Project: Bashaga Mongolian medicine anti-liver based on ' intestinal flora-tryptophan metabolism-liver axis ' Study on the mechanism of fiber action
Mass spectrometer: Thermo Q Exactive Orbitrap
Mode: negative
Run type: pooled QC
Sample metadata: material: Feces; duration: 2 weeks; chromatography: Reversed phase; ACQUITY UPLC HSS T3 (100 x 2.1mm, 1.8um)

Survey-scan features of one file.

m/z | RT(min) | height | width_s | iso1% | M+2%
247.170 | 7.89 | 1.0e5 | 7 | - | -
339.254 | 7.89 | 9.1e4 | 7 | - | -
335.862 | 7.89 | 4.9e4 | 65 | - | -
131.070 | 7.89 | 3.2e4 | 61 | - | -
484.789 | 7.89 | 2.8e4 | 20 | - | -
511.293 | 7.89 | 2.4e4 | 22 | - | -
224.803 | 7.89 | 2.4e4 | 11 | - | -
106.040 | 7.93 | 4.3e4 | 24 | - | -
393.138 | 7.93 | 4.2e4 | 13 | - | -
607.330 | 7.93 | 4.2e4 | 9 | - | -
456.051 | 7.93 | 4.0e4 | 9 | - | -
263.866 | 7.93 | 3.7e4 | 48 | - | -
655.479 | 7.93 | 3.7e4 | 33 | - | -
471.348 | 7.96 | 2.5e5 | 9 | - | -
299.730 | 7.96 | 1.6e5 | 35 | - | -
265.217 | 7.96 | 1.2e5 | 22 | - | -
463.343 | 7.96 | 8.0e4 | 17 | - | -
301.727 | 7.96 | 3.3e4 | 22 | - | -
279.767 | 7.96 | 3.2e4 | 39 | - | -
291.160 | 7.96 | 2.8e4 | 26 | - | -
178.923 | 7.96 | 2.5e4 | 20 | - | -
453.301 | 8.00 | 4.5e5 | 9 | - | -
375.254 | 8.00 | 3.6e5 | 9 | 32 | -
566.219 | 8.00 | 1.8e5 | 9 | - | -
534.281 | 8.00 | 1.3e5 | 11 | - | -
396.161 | 8.00 | 9.9e4 | 11 | - | -
551.272 | 8.00 | 7.9e4 | 9 | - | -
457.296 | 8.00 | 7.6e4 | 9 | - | -
347.226 | 8.00 | 4.3e4 | 22 | - | -
541.320 | 8.00 | 3.6e4 | 17 | - | -
129.018 | 8.00 | 3.3e4 | 52 | - | -
539.302 | 8.00 | 2.6e4 | 28 | - | -
455.242 | 8.03 | 5.0e5 | 11 | 26 | -
458.085 | 8.03 | 4.9e5 | 11 | 18 | 88
543.099 | 8.03 | 3.4e5 | 11 | 29 | 24
380.166 | 8.03 | 3.0e5 | 9 | 29 | -
465.156 | 8.03 | 2.8e5 | 9 | - | -
442.166 | 8.03 | 2.3e5 | 11 | 25 | -
432.137 | 8.03 | 2.2e5 | 11 | 23 | 34
414.158 | 8.03 | 2.0e5 | 9 | - | -
416.143 | 8.03 | 1.9e5 | 11 | - | -
440.150 | 8.03 | 1.9e5 | 9 | - | -
449.127 | 8.03 | 1.9e5 | 11 | 19 | 27
255.196 | 8.03 | 1.8e5 | 6 | - | -
497.094 | 8.03 | 1.7e5 | 11 | - | -
464.315 | 8.03 | 1.6e5 | 9 | 34 | -
560.088 | 8.03 | 1.5e5 | 9 | 18 | -
395.173 | 8.03 | 1.4e5 | 9 | - | -
438.171 | 8.03 | 1.4e5 | 9 | - | -
459.156 | 8.03 | 1.4e5 | 9 | - | -
482.146 | 8.03 | 1.3e5 | 11 | - | -
433.218 | 8.03 | 1.2e5 | 9 | - | -
462.079 | 8.03 | 1.1e5 | 11 | - | -
329.215 | 8.03 | 1.1e5 | 19 | - | -
538.129 | 8.03 | 1.1e5 | 9 | - | -
331.231 | 8.03 | 1.1e5 | 6 | - | -
577.079 | 8.03 | 1.1e5 | 11 | - | -
485.327 | 8.03 | 1.1e5 | 9 | - | -
445.174 | 8.03 | 1.0e5 | 11 | - | -
504.309 | 8.03 | 9.7e4 | 6 | - | -
418.140 | 8.03 | 8.9e4 | 9 | - | -
479.154 | 8.03 | 8.4e4 | 9 | - | -
475.343 | 8.03 | 7.7e4 | 15 | - | -
325.184 | 8.03 | 7.7e4 | 20 | - | -
177.844 | 8.03 | 7.6e4 | 13 | - | -
179.841 | 8.03 | 7.3e4 | 11 | - | -
426.102 | 8.03 | 7.1e4 | 9 | - | -
427.201 | 8.03 | 6.9e4 | 6 | - | -
420.113 | 8.03 | 6.3e4 | 9 | - | -
447.170 | 8.03 | 5.9e4 | 15 | - | -
352.171 | 8.03 | 5.8e4 | 9 | - | -
454.054 | 8.03 | 5.5e4 | 15 | - | -
191.107 | 8.03 | 4.3e4 | 32 | - | -
192.932 | 8.03 | 4.0e4 | 37 | - | -
637.432 | 8.03 | 3.9e4 | 35 | - | -
293.212 | 8.07 | 4.1e5 | 9 | 22 | -
473.327 | 8.07 | 1.6e5 | 13 | - | -
562.223 | 8.07 | 9.4e4 | 9 | - | -
439.142 | 8.07 | 6.2e4 | 17 | - | -
550.060 | 8.07 | 6.0e4 | 13 | - | -
343.229 | 8.07 | 5.4e4 | 22 | - | -
481.151 | 8.07 | 3.3e4 | 13 | - | -
243.790 | 8.07 | 2.9e4 | 37 | - | -
281.158 | 8.11 | 3.3e5 | 7 | - | -
601.411 | 8.11 | 3.0e5 | 11 | - | -
568.357 | 8.11 | 1.7e5 | 9 | - | -
267.142 | 8.11 | 1.4e5 | 7 | - | -
439.285 | 8.11 | 1.1e5 | 9 | - | -
518.250 | 8.11 | 1.0e5 | 9 | - | -
596.193 | 8.11 | 8.3e4 | 9 | - | -
498.292 | 8.11 | 6.6e4 | 41 | - | -
461.364 | 8.11 | 5.7e4 | 11 | - | -
481.260 | 8.11 | 4.2e4 | 15 | - | -
390.871 | 8.11 | 2.8e4 | 30 | - | -
295.922 | 8.11 | 2.8e4 | 46 | - | -
398.291 | 8.11 | 2.7e4 | 15 | - | -
297.733 | 8.14 | 3.0e5 | 37 | - | -
451.343 | 8.14 | 1.3e5 | 9 | - | -
499.364 | 8.14 | 1.1e5 | 11 | - | -
277.144 | 8.14 | 8.6e4 | 15 | - | -
363.275 | 8.14 | 6.6e4 | 9 | - | -
410.328 | 8.14 | 6.1e4 | 7 | - | -
348.859 | 8.14 | 4.2e4 | 13 | - | -
277.770 | 8.14 | 3.8e4 | 50 | - | -
248.922 | 8.14 | 3.4e4 | 54 | - | -
554.346 | 8.18 | 2.6e5 | 15 | 35 | -
604.195 | 8.18 | 2.4e5 | 7 | - | -
568.218 | 8.18 | 2.1e5 | 7 | 42 | 54
606.191 | 8.18 | 1.9e5 | 7 | - | -
595.238 | 8.18 | 7.8e4 | 7 | - | -
605.265 | 8.18 | 5.7e4 | 7 | - | -
499.268 | 8.18 | 5.6e4 | 15 | - | -
505.301 | 8.18 | 5.0e4 | 15 | - | -
709.401 | 8.18 | 4.9e4 | 11 | - | -
293.741 | 8.18 | 3.3e4 | 26 | - | -
489.323 | 8.18 | 3.0e4 | 9 | - | -
188.912 | 8.18 | 2.6e4 | 9 | - | -
714.383 | 8.18 | 2.4e4 | 11 | - | -
245.043 | 8.18 | 2.3e4 | 11 | - | -
475.328 | 8.22 | 3.0e5 | 9 | - | -
295.736 | 8.22 | 2.3e5 | 35 | - | -
592.362 | 8.22 | 1.3e5 | 7 | - | -
483.312 | 8.22 | 1.3e5 | 7 | - | -
337.239 | 8.22 | 1.1e5 | 11 | - | -
229.916 | 8.22 | 5.3e4 | 35 | - | -
544.266 | 8.22 | 4.1e4 | 9 | - | -
265.148 | 8.22 | 4.1e4 | 15 | - | -
249.892 | 8.22 | 3.6e4 | 24 | - | -
519.317 | 8.22 | 3.6e4 | 19 | - | -
264.944 | 8.22 | 3.3e4 | 39 | - | -
321.872 | 8.22 | 2.8e4 | 9 | - | -
508.372 | 8.22 | 2.8e4 | 13 | - | -
459.348 | 8.22 | 2.7e4 | 13 | - | -
251.846 | 8.22 | 2.6e4 | 28 | - | -
154.868 | 8.22 | 2.4e4 | 17 | - | -
232.931 | 8.22 | 2.2e4 | 26 | - | -
401.270 | 8.25 | 1.7e5 | 7 | - | -
521.294 | 8.25 | 1.3e5 | 11 | - | -
552.367 | 8.25 | 9.3e4 | 9 | - | -
631.310 | 8.25 | 4.4e4 | 9 | - | -
163.003 | 8.25 | 3.7e4 | 26 | - | -
185.925 | 8.25 | 3.5e4 | 13 | - | -
610.338 | 8.29 | 1.7e5 | 13 | 45 | -
627.328 | 8.29 | 7.6e4 | 11 | - | -
601.299 | 8.29 | 6.8e4 | 11 | - | -
157.862 | 8.29 | 5.4e4 | 46 | - | -
586.315 | 8.29 | 4.5e4 | 11 | - | -
161.884 | 8.29 | 4.2e4 | 72 | - | -
363.221 | 8.29 | 4.1e4 | 17 | - | -
404.846 | 8.29 | 3.4e4 | 37 | - | -
344.865 | 8.29 | 2.5e4 | 24 | - | -
537.290 | 8.29 | 2.4e4 | 20 | - | -
243.196 | 8.32 | 3.0e5 | 9 | - | -
625.468 | 8.32 | 1.9e5 | 20 | 36 | -
465.787 | 8.32 | 3.9e4 | 20 | - | -
517.057 | 8.32 | 3.8e4 | 9 | - | -
505.257 | 8.32 | 3.7e4 | 9 | - | -
362.784 | 8.32 | 3.5e4 | 28 | - | -
205.923 | 8.32 | 3.0e4 | 20 | - | -
447.312 | 8.32 | 2.9e4 | 20 | - | -
611.408 | 8.32 | 2.9e4 | 20 | - | -
619.421 | 8.32 | 2.8e4 | 13 | - | -
484.790 | 8.32 | 2.8e4 | 31 | - | -
322.851 | 8.32 | 2.6e4 | 13 | - | -
243.894 | 8.32 | 2.5e4 | 9 | - | -
363.876 | 8.32 | 2.2e4 | 35 | - | -
507.317 | 8.36 | 5.2e5 | 13 | 30 | -
595.289 | 8.36 | 3.9e5 | 11 | 30 | -
621.437 | 8.36 | 3.5e5 | 31 | 43 | -
674.336 | 8.36 | 1.2e5 | 11 | - | -
451.343 | 8.36 | 1.1e5 | 11 | - | -
338.859 | 8.36 | 1.1e5 | 91 | - | -
599.321 | 8.36 | 1.0e5 | 20 | 26 | -
525.322 | 8.36 | 9.1e4 | 7 | - | -
405.301 | 8.36 | 9.1e4 | 11 | - | -
290.854 | 8.36 | 5.3e4 | 35 | - | -
536.168 | 8.36 | 4.3e4 | 30 | - | -
148.942 | 8.36 | 2.8e4 | 67 | - | -
495.278 | 8.36 | 2.7e4 | 26 | - | -
229.874 | 8.36 | 2.6e4 | 28 | - | -
326.846 | 8.36 | 2.4e4 | 26 | - | -
295.228 | 8.40 | 3.4e5 | 9 | 14 | -
545.333 | 8.40 | 2.1e5 | 7 | - | -
450.268 | 8.40 | 2.1e5 | 7 | - | -
441.158 | 8.40 | 1.6e5 | 9 | - | -
458.067 | 8.40 | 1.1e5 | 9 | - | -
605.406 | 8.40 | 7.3e4 | 9 | - | -
305.176 | 8.40 | 3.6e4 | 15 | - | -
170.870 | 8.40 | 3.0e4 | 61 | - | -
461.312 | 8.40 | 2.9e4 | 11 | - | -
199.800 | 8.40 | 2.3e4 | 24 | - | -
349.275 | 8.43 | 3.8e5 | 9 | - | -
533.258 | 8.43 | 1.5e5 | 11 | 38 | -
470.312 | 8.43 | 1.0e5 | 9 | - | -
383.280 | 8.43 | 8.9e4 | 9 | - | -
453.322 | 8.43 | 6.7e4 | 13 | - | -
209.833 | 8.43 | 4.1e4 | 20 | - | -
231.943 | 8.43 | 2.9e4 | 33 | - | -
119.906 | 8.43 | 2.8e4 | 17 | - | -
227.935 | 8.43 | 2.5e4 | 20 | - | -
